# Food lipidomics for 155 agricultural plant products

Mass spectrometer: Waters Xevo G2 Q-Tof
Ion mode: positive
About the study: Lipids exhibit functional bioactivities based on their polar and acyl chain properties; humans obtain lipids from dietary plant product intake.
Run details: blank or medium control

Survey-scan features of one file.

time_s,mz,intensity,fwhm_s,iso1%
724,157.132,4.1e2,2,-
724,125.108,3.7e2,7,-
724,158.155,1.6e2,1,-
724,171.142,2.6e2,3,-
724,183.151,5.2e2,4,-
724,199.170,4.9e2,3,-
724,129.102,3.4e2,3,-
724,217.110,1.9e2,3,-
725,1596.488,2.0e2,1,-
725,156.142,2.5e2,1,-
725,158.154,2.0e2,2,-
726,371.315,1.9e2,8,-
726,309.228,1.6e2,2,-
726,241.207,1.6e2,3,-
726,151.126,4.0e2,12,-
726,139.112,1.8e2,6,-
726,251.189,2.2e2,3,-
726,114.093,1.7e2,2,-
727,151.116,4.9e2,3,-
727,167.037,3.9e2,3,-
727,142.125,2.9e2,3,-
727,237.180,2.8e2,2,-
728,155.117,4.3e2,3,-
728,195.147,2.7e2,2,-
728,207.157,1.8e2,1,-
728,158.157,4.3e2,1,-
728,301.209,2.8e2,3,-
728,217.104,1.6e2,3,-
729,450.356,3.3e2,6,-
729,451.350,2.1e2,1,-
729,111.095,2.3e2,1,-
729,142.122,2.7e2,3,-
729,428.378,1.9e2,2,-
730,199.172,3.1e2,4,-
730,125.105,2.1e2,5,-
730,137.109,1.9e2,4,-
730,207.161,3.0e2,4,-
730,301.224,2.8e2,4,-
730,243.021,2.4e2,1,-
730,156.140,2.4e2,6,-
730,167.028,3.7e2,2,-
730,219.168,1.6e2,2,-
731,129.104,3.5e2,5,-
731,156.137,3.0e2,3,-
731,338.345,3.1e2,2,-
731,194.118,1.8e2,3,-
732,171.132,3.5e2,2,-
732,279.163,2.9e2,2,-
732,392.296,4.0e2,2,-
732,199.171,3.5e2,3,-
732,206.155,2.2e2,2,-
733,301.214,4.6e2,3,-
733,219.180,3.0e2,2,-
733,207.158,2.7e2,1,-
733,165.140,1.9e2,4,-
733,279.091,2.5e2,1,-
734,128.108,6.0e2,4,-
734,155.118,3.3e2,5,-
734,450.363,1.8e2,3,-
735,167.031,2.3e2,2,-
735,413.268,2.1e2,5,-
735,185.118,4.4e2,2,-
735,228.199,2.4e2,3,-
735,157.094,2.8e2,2,-
735,199.178,3.0e2,2,-
735,251.132,2.6e2,3,-
736,436.342,2.5e2,2,-
736,159.110,2.0e2,3,-
736,142.127,2.0e2,2,-
737,125.109,2.5e2,2,-
737,139.052,2.3e2,3,-
737,225.144,1.6e2,2,-
737,428.375,2.0e2,4,-
737,237.184,1.8e2,2,-
737,129.103,3.3e2,3,-
738,427.373,4.2e2,5,-
738,413.260,3.2e2,2,-
738,137.110,3.0e2,4,-
738,111.091,2.4e2,2,-
738,156.141,2.0e2,3,-
738,436.336,1.8e2,3,-
738,392.277,4.0e2,3,-
738,187.134,2.4e2,2,-
738,782.737,2.1e2,2,-
739,309.207,2.3e2,1,-
739,219.172,5.0e2,2,-
739,279.095,2.2e2,2,-
739,209.079,2.0e2,1,-
740,128.105,4.1e2,3,-
740,207.158,3.3e2,2,-
740,125.108,2.7e2,2,-
740,338.341,2.6e2,3,-
741,111.094,2.5e2,1,-
741,301.206,4.9e2,2,-
741,146.120,1.9e2,3,-
741,195.119,1.7e2,2,-
741,371.308,1.7e2,4,-
742,147.925,5.4e2,3,-
742,142.122,3.3e2,1,-
742,114.095,2.2e2,2,-
742,219.174,2.6e2,2,-
742,125.110,2.3e2,1,-
742,155.116,2.2e2,2,-
742,156.118,2.0e2,3,-
742,167.036,3.6e2,8,-
742,450.363,3.4e2,2,-
742,129.109,2.7e2,1,-
742,156.137,2.5e2,1,-
742,189.093,1.6e2,2,-
743,301.220,5.8e2,2,-
743,155.125,2.3e2,1,-
743,195.134,1.7e2,5,-
743,128.108,4.0e2,2,-
743,142.126,2.8e2,2,-
743,207.156,2.8e2,2,-
743,195.128,2.2e2,2,-
744,427.370,3.4e2,2,-
744,155.120,2.8e2,2,-
744,206.152,1.9e2,2,-
744,111.088,2.3e2,1,-
745,167.040,3.4e2,3,-
745,171.132,3.1e2,2,-
745,158.158,1.6e2,2,-
746,207.162,3.1e2,2,-
746,156.136,1.9e2,5,-
746,427.381,4.4e2,3,-
746,338.336,2.6e2,3,-
746,327.083,2.0e2,3,-
746,129.105,2.8e2,2,-
746,280.221,1.8e2,2,-
747,142.123,3.3e2,2,-
747,170.156,1.8e2,4,-
747,149.929,5.4e2,2,-
747,128.109,4.6e2,2,-
747,190.962,4.9e2,2,-
747,171.148,4.3e2,2,-
747,255.158,3.8e2,2,-
747,195.130,3.5e2,2,-
747,302.220,3.5e2,2,-
747,158.153,3.1e2,3,-
747,450.344,3.1e2,1,-
747,155.122,2.0e2,4,-
747,125.110,5.8e2,2,-
747,207.155,3.3e2,3,-
748,151.123,5.8e2,3,-
748,183.146,5.6e2,6,-
748,327.076,1.9e2,2,-
748,338.339,2.9e2,1,-
748,228.191,2.6e2,1,-
748,129.097,2.5e2,4,-
748,129.107,2.3e2,4,-
749,167.033,3.6e2,5,-
749,129.103,5.4e2,2,-
749,199.170,3.3e2,3,-
749,237.189,2.8e2,1,-
749,413.256,2.7e2,2,-
749,279.156,4.2e2,4,-
749,183.151,3.8e2,2,-
750,155.114,4.2e2,3,-
750,158.157,1.9e2,4,-
750,137.107,2.2e2,3,-
751,171.143,3.7e2,2,-
751,207.165,2.5e2,2,-
751,427.391,1.7e2,4,-
751,338.337,1.8e2,4,-
752,427.381,4.4e2,4,-
752,251.124,1.8e2,1,-
752,450.346,1.7e2,2,-
752,217.115,2.1e2,2,-
752,153.094,1.6e2,1,-
753,191.073,1.6e2,3,-
753,137.106,5.9e2,1,-
753,114.092,3.1e2,2,-
753,185.125,2.8e2,1,-
753,436.338,1.8e2,2,-
753,251.136,1.6e2,2,-
754,338.345,2.6e2,2,-
754,171.149,5.4e2,2,-
754,167.036,3.7e2,7,-
754,450.365,2.1e2,2,-
754,427.376,4.4e2,2,-
755,183.150,4.7e2,5,-
755,392.284,4.1e2,8,-
755,129.098,4.0e2,2,-
755,309.222,2.2e2,2,-
755,170.153,1.8e2,3,-
755,279.155,3.2e2,3,-
755,251.182,2.0e2,1,-
755,151.123,5.2e2,3,-
755,155.119,4.1e2,7,-
755,157.137,3.8e2,2,-
755,207.165,2.2e2,2,-
755,165.138,2.1e2,2,-
756,190.966,4.4e2,3,-
756,450.351,3.6e2,2,-
756,156.143,3.2e2,2,-
756,142.121,2.6e2,2,-
756,338.340,2.9e2,2,-
756,129.106,2.2e2,4,-
756,137.102,2.2e2,3,-
